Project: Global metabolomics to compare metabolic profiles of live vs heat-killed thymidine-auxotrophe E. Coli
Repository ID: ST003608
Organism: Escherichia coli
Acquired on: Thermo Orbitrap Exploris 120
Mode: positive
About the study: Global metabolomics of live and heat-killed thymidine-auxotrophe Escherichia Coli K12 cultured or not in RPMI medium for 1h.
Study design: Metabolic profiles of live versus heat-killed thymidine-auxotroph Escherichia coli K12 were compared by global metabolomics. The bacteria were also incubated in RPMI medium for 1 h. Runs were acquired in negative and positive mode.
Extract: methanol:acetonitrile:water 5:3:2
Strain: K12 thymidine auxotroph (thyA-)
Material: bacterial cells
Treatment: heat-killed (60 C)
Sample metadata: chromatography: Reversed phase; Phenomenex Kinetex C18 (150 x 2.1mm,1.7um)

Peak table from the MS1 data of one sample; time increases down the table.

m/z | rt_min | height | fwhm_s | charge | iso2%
664.492 | 3.71 | 3.5e4 | 2 | - | -
128.118 | 3.71 | 6.6e5 | 3 | - | -
87.092 | 3.71 | 3.4e5 | 3 | - | -
249.915 | 3.71 | 1.5e5 | 1 | - | -
345.898 | 3.71 | 1.5e5 | 1 | - | -
413.885 | 3.71 | 1.4e5 | 2 | - | -
277.910 | 3.71 | 1.3e5 | 2 | - | -
308.890 | 3.71 | 1.3e5 | 2 | - | -
442.870 | 3.71 | 1.2e5 | 2 | - | -
230.248 | 3.71 | 1.1e5 | 2 | - | -
317.903 | 3.71 | 9.9e4 | 2 | - | -
481.872 | 3.71 | 7.8e4 | 2 | - | -
364.853 | 3.71 | 6.9e4 | 1 | - | -
72.081 | 3.71 | 6.2e4 | 4 | - | -
306.895 | 3.72 | 4.2e5 | 2 | - | -
238.907 | 3.72 | 3.2e5 | 2 | - | -
222.954 | 3.72 | 2.0e5 | 1 | - | -
397.324 | 3.72 | 1.9e5 | 2 | - | -
296.866 | 3.72 | 1.9e5 | 1 | - | -
409.272 | 3.72 | 1.7e5 | 3 | - | -
374.882 | 3.72 | 1.4e5 | 2 | - | -
240.903 | 3.72 | 1.4e5 | 2 | - | -
376.878 | 3.72 | 8.2e4 | 1 | - | -
89.507 | 3.72 | 8.3e5 | 1 | - | -
145.170 | 3.72 | 6.5e5 | 1 | - | -
244.181 | 3.72 | 6.0e5 | 1 | - | -
224.989 | 3.72 | 5.2e5 | 6 | 1 | -
216.150 | 3.72 | 4.2e5 | 2 | - | -
763.606 | 3.72 | 3.9e5 | 2 | 1 | -
221.201 | 3.72 | 3.6e5 | 1 | - | -
242.165 | 3.72 | 3.4e5 | 1 | - | -
270.197 | 3.72 | 3.3e5 | 1 | - | -
117.139 | 3.72 | 2.6e5 | 1 | - | -
100.112 | 3.72 | 2.3e5 | 4 | - | -
381.330 | 3.72 | 1.8e5 | 6 | - | -
211.946 | 3.72 | 1.3e5 | 2 | - | -
247.217 | 3.72 | 1.3e5 | 1 | - | -
122.594 | 3.72 | 1.3e5 | 1 | - | -
382.927 | 3.72 | 1.2e5 | 2 | - | -
233.201 | 3.72 | 1.0e5 | 1 | - | -
354.932 | 3.73 | 7.4e5 | 4 | 1 | -
720.545 | 3.73 | 2.7e5 | 6 | - | -
343.924 | 3.73 | 2.5e5 | 2 | - | -
331.915 | 3.73 | 1.7e5 | 5 | - | -
317.925 | 3.73 | 1.4e5 | 2 | - | -
732.555 | 3.73 | 8.0e4 | 3 | - | -
200.972 | 3.73 | 7.1e5 | 5 | - | -
315.929 | 3.73 | 4.3e5 | 2 | - | -
182.962 | 3.73 | 4.2e5 | 4 | - | -
221.994 | 3.73 | 2.9e5 | 6 | - | -
143.996 | 3.73 | 2.8e5 | 1 | - | -
391.271 | 3.73 | 2.8e5 | 2 | 2 | -
384.263 | 3.73 | 2.6e5 | 1 | 2 | -
103.087 | 3.73 | 2.1e5 | 1 | - | -
298.966 | 3.73 | 2.1e5 | 2 | - | -
359.877 | 3.73 | 1.9e5 | 2 | - | -
238.173 | 3.73 | 1.9e5 | 1 | - | -
370.757 | 3.73 | 1.8e5 | 2 | - | -
379.226 | 3.73 | 1.4e5 | 2 | - | -
396.236 | 3.73 | 1.3e5 | 2 | - | -
361.872 | 3.73 | 1.3e5 | 1 | - | -
240.952 | 3.73 | 9.9e4 | 2 | - | -
388.833 | 3.73 | 8.3e4 | 1 | - | -
94.547 | 3.74 | 9.4e5 | 2 | - | -
380.725 | 3.74 | 8.0e5 | 2 | - | -
114.558 | 3.74 | 7.2e5 | 2 | - | -
123.040 | 3.74 | 6.8e5 | 2 | - | -
332.916 | 3.74 | 6.7e5 | 2 | - | -
169.046 | 3.74 | 6.1e5 | 2 | - | -
215.983 | 3.74 | 4.7e5 | 2 | - | -
322.888 | 3.74 | 3.6e5 | 1 | - | -
379.248 | 3.74 | 3.2e5 | 3 | - | -
102.509 | 3.74 | 3.1e5 | 4 | - | -
114.518 | 3.74 | 3.0e5 | 2 | - | -
128.019 | 3.74 | 2.6e5 | 2 | - | -
416.374 | 3.74 | 2.6e5 | 3 | - | -
409.243 | 3.74 | 2.6e5 | 2 | - | -
98.961 | 3.74 | 2.5e5 | 2 | - | -
421.254 | 3.74 | 2.4e5 | 1 | - | -
257.939 | 3.74 | 2.1e5 | 2 | - | -
133.030 | 3.74 | 2.1e5 | 3 | - | -
178.949 | 3.74 | 2.1e5 | 5 | - | -
103.561 | 3.74 | 1.9e5 | 2 | - | -
395.238 | 3.74 | 1.8e5 | 3 | - | -
94.544 | 3.74 | 1.6e5 | 2 | - | -
363.749 | 3.74 | 1.5e5 | 1 | - | -
115.557 | 3.74 | 1.3e5 | 1 | - | -
286.907 | 3.74 | 1.2e5 | 9 | - | -
730.538 | 3.74 | 1.0e5 | 4 | - | -
91.009 | 3.74 | 8.5e5 | 3 | - | -
145.954 | 3.74 | 7.1e5 | 3 | - | -
371.738 | 3.74 | 5.9e5 | 2 | 2 | -
408.246 | 3.74 | 5.7e5 | 2 | 2 | -
334.912 | 3.74 | 5.2e5 | 2 | - | -
293.885 | 3.74 | 4.7e5 | 2 | - | -
291.890 | 3.74 | 4.3e5 | 2 | - | -
83.536 | 3.74 | 4.2e5 | 2 | - | -
187.981 | 3.74 | 4.2e5 | 2 | - | -
132.032 | 3.74 | 4.0e5 | 4 | - | -
102.553 | 3.74 | 3.7e5 | 1 | - | -
388.730 | 3.74 | 3.5e5 | 2 | 2 | -
324.883 | 3.74 | 3.2e5 | 2 | - | -
163.965 | 3.74 | 3.0e5 | 3 | - | -
392.251 | 3.74 | 2.5e5 | 1 | 2 | -
176.954 | 3.74 | 2.4e5 | 5 | - | -
74.032 | 3.74 | 2.2e5 | 3 | - | -
246.161 | 3.74 | 2.1e5 | 2 | - | -
314.943 | 3.74 | 2.1e5 | 2 | - | -
386.234 | 3.74 | 2.0e5 | 2 | - | -
394.230 | 3.74 | 1.9e5 | 2 | - | -
169.984 | 3.74 | 1.8e5 | 3 | - | -
336.908 | 3.74 | 1.8e5 | 1 | - | -
311.896 | 3.74 | 1.7e5 | 2 | - | -
373.717 | 3.74 | 1.7e5 | 3 | - | -
74.033 | 3.74 | 1.6e5 | 1 | - | -
455.297 | 3.74 | 1.5e5 | 2 | - | -
308.275 | 3.74 | 1.5e5 | 2 | - | -
333.914 | 3.74 | 1.1e5 | 1 | - | -
274.903 | 3.74 | 9.8e4 | 1 | - | -
387.732 | 3.74 | 9.4e5 | 2 | 2 | -
181.014 | 3.74 | 8.6e5 | 3 | - | -
143.981 | 3.74 | 8.5e5 | 3 | - | -
161.970 | 3.74 | 7.3e5 | 3 | - | -
143.997 | 3.74 | 7.1e5 | 3 | - | -
101.012 | 3.74 | 5.6e5 | 2 | - | -
400.740 | 3.74 | 5.4e5 | 2 | 2 | -
123.049 | 3.74 | 5.0e5 | 3 | - | -
399.259 | 3.74 | 4.6e5 | 1 | - | -
83.038 | 3.74 | 4.4e5 | 3 | - | -
261.465 | 3.74 | 4.1e5 | 2 | - | -
120.526 | 3.74 | 4.1e5 | 4 | - | -
176.952 | 3.74 | 3.9e5 | 4 | - | -
208.015 | 3.74 | 3.3e5 | 3 | - | -
145.981 | 3.74 | 3.3e5 | 3 | - | -
480.309 | 3.74 | 3.2e5 | 4 | - | -
309.900 | 3.74 | 3.0e5 | 2 | - | -
275.912 | 3.74 | 2.7e5 | 1 | - | -
142.984 | 3.74 | 2.6e5 | 3 | - | -
131.034 | 3.74 | 2.4e5 | 3 | - | -
255.939 | 3.74 | 2.4e5 | 2 | - | -
93.503 | 3.74 | 2.2e5 | 2 | - | -
402.236 | 3.74 | 2.1e5 | 2 | - | -
144.957 | 3.74 | 2.1e5 | 3 | - | -
458.208 | 3.74 | 1.8e5 | 2 | - | -
95.546 | 3.74 | 1.7e5 | 2 | - | -
288.892 | 3.74 | 1.6e5 | 1 | - | -
204.020 | 3.74 | 1.6e5 | 2 | - | -
124.544 | 3.74 | 1.4e5 | 2 | - | -
125.038 | 3.74 | 1.4e5 | 2 | - | -
291.927 | 3.74 | 1.3e5 | 2 | - | -
261.610 | 3.74 | 1.2e5 | 2 | - | -
357.877 | 3.74 | 1.2e5 | 2 | - | -
330.916 | 3.75 | 9.7e5 | 2 | - | -
117.960 | 3.75 | 9.2e5 | 4 | - | -
153.993 | 3.75 | 7.2e5 | 2 | - | -
140.962 | 3.75 | 6.6e5 | 2 | - | -
211.011 | 3.75 | 5.6e5 | 3 | - | -
78.999 | 3.75 | 5.3e5 | 3 | - | -
112.967 | 3.75 | 4.9e5 | 2 | - | -
157.989 | 3.75 | 4.6e5 | 4 | - | -
121.023 | 3.75 | 3.9e5 | 4 | - | -
190.978 | 3.75 | 3.9e5 | 2 | - | -
273.917 | 3.75 | 3.5e5 | 2 | - | -
182.022 | 3.75 | 2.8e5 | 4 | - | -
494.812 | 3.75 | 2.7e5 | 3 | - | -
70.991 | 3.75 | 2.5e5 | 3 | - | -
92.006 | 3.75 | 2.4e5 | 2 | - | -
152.047 | 3.75 | 2.4e5 | 4 | - | -
160.984 | 3.75 | 2.3e5 | 2 | - | -
133.975 | 3.75 | 2.3e5 | 2 | - | -
79.997 | 3.75 | 2.1e5 | 4 | - | -
74.531 | 3.75 | 2.0e5 | 4 | - | -
354.136 | 3.75 | 1.8e5 | 2 | - | -
208.039 | 3.75 | 1.7e5 | 2 | - | -
302.914 | 3.75 | 1.3e5 | 3 | - | -
123.046 | 3.75 | 1.3e5 | 2 | - | -
147.952 | 3.75 | 1.2e5 | 2 | - | -
213.010 | 3.75 | 1.0e5 | 3 | - | -
379.724 | 3.75 | 8.1e5 | 4 | 2 | -
289.889 | 3.75 | 7.8e5 | 2 | - | -
91.006 | 3.75 | 7.8e5 | 3 | - | -
119.528 | 3.75 | 7.5e5 | 4 | - | -
92.503 | 3.75 | 7.4e5 | 3 | - | -
378.746 | 3.75 | 7.1e5 | 3 | - | -
110.542 | 3.75 | 6.2e5 | 3 | - | -
70.013 | 3.75 | 6.0e5 | 2 | - | -
69.994 | 3.75 | 5.1e5 | 2 | - | -
91.028 | 3.75 | 4.2e5 | 3 | - | -
102.533 | 3.75 | 3.8e5 | 2 | - | -
381.227 | 3.75 | 3.5e5 | 3 | - | -
79.018 | 3.75 | 3.3e5 | 2 | - | -
381.722 | 3.75 | 3.3e5 | 3 | - | -
92.006 | 3.75 | 3.2e5 | 2 | - | -
466.293 | 3.75 | 3.2e5 | 3 | - | -
101.010 | 3.75 | 3.1e5 | 3 | - | -
332.911 | 3.75 | 3.0e5 | 2 | - | -
120.536 | 3.75 | 3.0e5 | 2 | - | -
307.900 | 3.75 | 2.9e5 | 3 | - | -
134.530 | 3.75 | 2.8e5 | 4 | - | -
407.245 | 3.75 | 2.8e5 | 3 | - | -
171.959 | 3.75 | 2.4e5 | 3 | - | -
142.959 | 3.75 | 2.3e5 | 17 | - | -
249.957 | 3.75 | 2.3e5 | 3 | - | -
364.730 | 3.75 | 1.8e5 | 3 | - | -
275.123 | 3.75 | 1.8e5 | 3 | - | -
326.937 | 3.75 | 1.7e5 | 3 | - | -
306.892 | 3.75 | 1.6e5 | 13 | - | -
327.919 | 3.75 | 1.4e5 | 2 | - | -
210.013 | 3.75 | 1.4e5 | 3 | - | -
179.986 | 3.75 | 1.3e5 | 4 | - | -
217.980 | 3.75 | 1.1e5 | 3 | - | -
271.917 | 3.76 | 9.3e5 | 3 | - | -
108.518 | 3.76 | 7.8e5 | 3 | - | -
184.485 | 3.76 | 7.6e5 | 2 | - | -
104.031 | 3.76 | 6.2e5 | 2 | - | -
399.740 | 3.76 | 4.2e5 | 2 | 2 | -
82.022 | 3.76 | 4.1e5 | 2 | - | -
320.887 | 3.76 | 4.0e5 | 3 | - | -
454.293 | 3.76 | 4.0e5 | 5 | - | -
139.018 | 3.76 | 3.7e5 | 4 | - | -
312.943 | 3.76 | 3.6e5 | 2 | - | -
394.238 | 3.76 | 3.1e5 | 1 | - | -
177.981 | 3.76 | 2.9e5 | 2 | - | -
130.035 | 3.76 | 2.7e5 | 2 | - | -
190.489 | 3.76 | 2.7e5 | 3 | - | -
129.525 | 3.76 | 2.6e5 | 4 | - | -
154.486 | 3.76 | 2.5e5 | 2 | - | -
286.892 | 3.76 | 2.5e5 | 2 | - | -
322.883 | 3.76 | 2.3e5 | 4 | - | -
83.517 | 3.76 | 2.1e5 | 2 | - | -
92.522 | 3.76 | 2.0e5 | 3 | - | -
134.032 | 3.76 | 1.8e5 | 3 | - | -
390.284 | 3.76 | 1.6e5 | 3 | - | -
137.964 | 3.76 | 1.5e5 | 4 | - | -
158.972 | 3.76 | 1.4e5 | 2 | - | -
230.890 | 3.76 | 1.3e5 | 2 | - | -
294.000 | 3.76 | 1.2e5 | 5 | - | -
135.970 | 3.76 | 9.7e4 | 2 | - | -
138.995 | 3.76 | 9.0e5 | 9 | - | -
83.060 | 3.76 | 8.3e5 | 1 | - | -
175.492 | 3.76 | 3.5e5 | 3 | - | -
372.717 | 3.76 | 2.8e5 | 4 | - | -
133.032 | 3.76 | 2.8e5 | 4 | - | -
291.885 | 3.76 | 2.8e5 | 3 | - | -
203.022 | 3.76 | 2.7e5 | 4 | - | -
191.001 | 3.76 | 2.4e5 | 5 | - | -
155.975 | 3.76 | 2.3e5 | 3 | - | -
92.005 | 3.76 | 2.2e5 | 4 | - | -
176.492 | 3.76 | 2.2e5 | 2 | - | -
163.491 | 3.76 | 2.2e5 | 2 | - | -
261.966 | 3.76 | 2.0e5 | 2 | - | -
124.964 | 3.76 | 1.3e5 | 3 | - | -
179.991 | 3.76 | 1.3e5 | 2 | - | -
295.636 | 3.76 | 1.1e5 | 2 | - | -
178.991 | 3.77 | 9.4e5 | 4 | - | -
119.514 | 3.77 | 5.9e5 | 3 | - | -
131.035 | 3.77 | 5.2e5 | 1 | - | -
155.991 | 3.77 | 5.0e5 | 16 | - | -
326.920 | 3.77 | 2.1e5 | 2 | - | -
88.004 | 3.77 | 1.7e5 | 4 | - | -
161.995 | 3.77 | 1.6e5 | 4 | - | -
153.959 | 3.77 | 1.5e5 | 4 | - | -
246.862 | 3.77 | 1.1e5 | 1 | - | -
116.962 | 3.77 | 1.1e5 | 3 | - | -
183.986 | 3.77 | 5.6e5 | 16 | - | -
224.012 | 3.77 | 5.1e5 | 5 | - | -
197.037 | 3.77 | 3.8e5 | 14 | - | -
154.475 | 3.77 | 3.4e5 | 2 | - | -
200.000 | 3.77 | 3.0e5 | 3 | - | -
96.515 | 3.77 | 2.5e5 | 2 | - | -
183.982 | 3.77 | 2.2e5 | 2 | - | -
122.964 | 3.77 | 1.7e5 | 4 | - | -
271.895 | 3.77 | 1.5e5 | 3 | - | -
164.994 | 3.77 | 1.2e5 | 4 | - | -
90.007 | 3.78 | 9.0e5 | 18 | - | -
129.536 | 3.78 | 3.7e5 | 5 | - | -
112.528 | 3.78 | 3.3e5 | 5 | - | -
387.180 | 3.78 | 3.3e5 | 4 | - | -
196.994 | 3.78 | 2.5e5 | 5 | - | -
313.929 | 3.78 | 2.3e5 | 4 | - | -
139.041 | 3.78 | 2.2e5 | 8 | - | -
150.996 | 3.78 | 2.0e5 | 6 | - | -
157.974 | 3.78 | 1.9e5 | 14 | - | -
341.924 | 3.78 | 1.8e5 | 5 | - | -
173.957 | 3.78 | 1.6e5 | 4 | - | -
316.891 | 3.78 | 9.5e4 | 1 | - | -
108.023 | 3.78 | 7.3e5 | 4 | - | -
125.964 | 3.78 | 4.3e5 | 3 | - | -
142.967 | 3.78 | 2.5e5 | 6 | - | -
118.017 | 3.78 | 2.3e5 | 3 | - | -
213.983 | 3.78 | 5.3e5 | 6 | - | -
105.016 | 3.78 | 5.0e5 | 3 | - | -
131.022 | 3.78 | 4.2e5 | 3 | - | -
181.996 | 3.78 | 4.1e5 | 3 | - | -
137.038 | 3.78 | 3.9e5 | 4 | - | -
131.023 | 3.78 | 3.6e5 | 3 | - | -
117.024 | 3.78 | 2.9e5 | 7 | - | -
166.954 | 3.78 | 2.1e5 | 5 | - | -
129.979 | 3.78 | 2.0e5 | 18 | - | -
215.980 | 3.78 | 2.0e5 | 5 | - | -
193.006 | 3.78 | 1.6e5 | 6 | - | -
120.037 | 3.78 | 1.3e5 | 2 | - | -
214.004 | 3.78 | 1.3e5 | 2 | - | -
131.035 | 3.79 | 5.4e5 | 4 | - | -
125.530 | 3.79 | 4.9e5 | 4 | - | -
149.988 | 3.79 | 4.3e5 | 4 | - | -
170.961 | 3.79 | 2.8e5 | 4 | - | -
277.860 | 3.79 | 2.4e5 | 5 | - | -
155.987 | 3.79 | 2.0e5 | 14 | - | -
359.309 | 3.79 | 1.7e5 | 3 | - | -
161.494 | 3.79 | 1.5e5 | 5 | - | -
350.303 | 3.79 | 1.4e5 | 4 | - | -
170.488 | 3.79 | 1.2e5 | 3 | - | -
109.524 | 3.79 | 6.5e5 | 12 | - | -
119.029 | 3.79 | 3.0e5 | 2 | - | -
119.515 | 3.79 | 2.9e5 | 5 | - | -
133.927 | 3.79 | 1.5e5 | 3 | - | -
318.887 | 3.80 | 6.4e5 | 16 | - | -
91.009 | 3.80 | 3.3e5 | 1 | - | -
308.858 | 3.80 | 1.5e5 | 2 | - | -
131.930 | 3.80 | 5.3e5 | 5 | - | -
168.999 | 3.80 | 2.2e5 | 5 | - | -
137.987 | 3.80 | 1.9e5 | 14 | - | -
127.972 | 3.80 | 1.7e5 | 7 | - | -
295.871 | 3.80 | 1.1e5 | 4 | - | -
170.469 | 3.81 | 1.9e5 | 4 | - | -
149.940 | 3.81 | 1.9e5 | 5 | - | -
320.884 | 3.81 | 1.8e5 | 14 | - | -
98.015 | 3.81 | 1.8e5 | 3 | - | -
150.014 | 3.81 | 1.1e5 | 4 | - | -
196.017 | 3.82 | 4.9e5 | 16 | - | -
280.915 | 3.82 | 1.6e5 | 5 | - | -
225.987 | 3.82 | 1.3e5 | 2 | - | -
241.884 | 3.82 | 4.7e5 | 5 | - | -
259.894 | 3.82 | 2.2e5 | 4 | - | -
201.976 | 3.83 | 3.5e5 | 2 | - | -
199.975 | 3.83 | 3.1e5 | 2 | - | -
203.971 | 3.83 | 1.4e5 | 2 | - | -
120.037 | 3.83 | 1.3e5 | 2 | - | -
182.990 | 3.83 | 1.4e5 | 3 | - | -
396.903 | 3.84 | 2.4e5 | 13 | - | -
119.029 | 3.84 | 2.3e5 | 1 | - | -
252.973 | 3.84 | 2.1e5 | 2 | - | -
902.533 | 3.84 | 1.3e5 | 2 | - | -
242.035 | 3.84 | 4.8e5 | 20 | - | -
303.884 | 3.85 | 2.3e5 | 5 | - | -
154.986 | 3.85 | 1.8e5 | 2 | - | -
176.013 | 3.85 | 1.7e5 | 21 | - | -
149.956 | 3.85 | 1.5e5 | 9 | - | -
258.886 | 3.85 | 1.2e5 | 3 | - | -
156.976 | 3.85 | 2.7e5 | 14 | - | -
143.981 | 3.85 | 1.1e5 | 4 | - | -
122.964 | 3.86 | 1.2e5 | 5 | - | -
158.003 | 3.86 | 8.7e5 | 24 | - | -
119.029 | 3.86 | 3.7e5 | 2 | - | -
89.011 | 3.86 | 2.3e5 | 8 | - | -
261.465 | 3.86 | 1.2e5 | 4 | - | -
107.518 | 3.87 | 2.5e5 | 3 | - | -
154.986 | 3.87 | 1.7e5 | 2 | - | -
117.026 | 3.87 | 1.4e5 | 4 | - | -
157.989 | 3.87 | 1.4e5 | 4 | - | -
112.021 | 3.87 | 1.3e5 | 5 | - | -
160.984 | 3.87 | 9.9e4 | 5 | - | -
109.515 | 3.87 | 9.4e4 | 3 | - | -
168.484 | 3.87 | 3.4e5 | 10 | - | -
289.889 | 3.87 | 1.9e5 | 4 | - | -
156.011 | 3.87 | 1.8e5 | 11 | - | -
154.994 | 3.87 | 1.6e5 | 6 | - | -
99.515 | 3.87 | 1.2e5 | 2 | - | -
154.475 | 3.87 | 1.2e5 | 4 | - | -
149.940 | 3.87 | 1.1e5 | 5 | - | -
99.056 | 3.87 | 1.0e5 | 2 | - | -
135.970 | 3.87 | 7.1e4 | 2 | - | -
199.029 | 3.88 | 2.2e5 | 9 | - | -
150.014 | 3.88 | 1.3e5 | 9 | - | -
69.495 | 3.88 | 6.3e4 | 3 | - | -
247.943 | 3.88 | 2.0e5 | 7 | - | -
120.037 | 3.88 | 1.7e5 | 2 | - | -
96.515 | 3.88 | 1.3e5 | 6 | - | -
115.964 | 3.88 | 8.7e5 | 2 | - | -
154.992 | 3.88 | 4.1e5 | 2 | - | -
163.991 | 3.89 | 4.4e5 | 3 | - | -
83.038 | 3.89 | 1.4e5 | 3 | - | -
131.023 | 3.89 | 1.3e5 | 4 | - | -
113.518 | 3.89 | 1.1e5 | 2 | - | -
98.015 | 3.89 | 2.3e5 | 8 | - | -
288.891 | 3.89 | 1.1e5 | 2 | - | -
213.946 | 3.89 | 9.2e4 | 5 | - | -
132.975 | 3.89 | 7.2e4 | 4 | - | -
90.005 | 3.90 | 4.7e5 | 17 | - | -
172.006 | 3.90 | 3.0e5 | 18 | - | -
117.530 | 3.90 | 2.2e5 | 14 | - | -
119.029 | 3.90 | 2.1e5 | 1 | - | -
119.516 | 3.90 | 8.4e4 | 4 | - | -
167.982 | 3.90 | 6.7e4 | 3 | - | -
425.215 | 3.90 | 1.2e5 | 7 | - | -
133.033 | 3.90 | 1.2e5 | 5 | - | -
172.991 | 3.90 | 1.1e5 | 3 | - | -
153.993 | 3.90 | 9.0e4 | 6 | - | -
280.916 | 3.90 | 7.6e4 | 4 | - | -
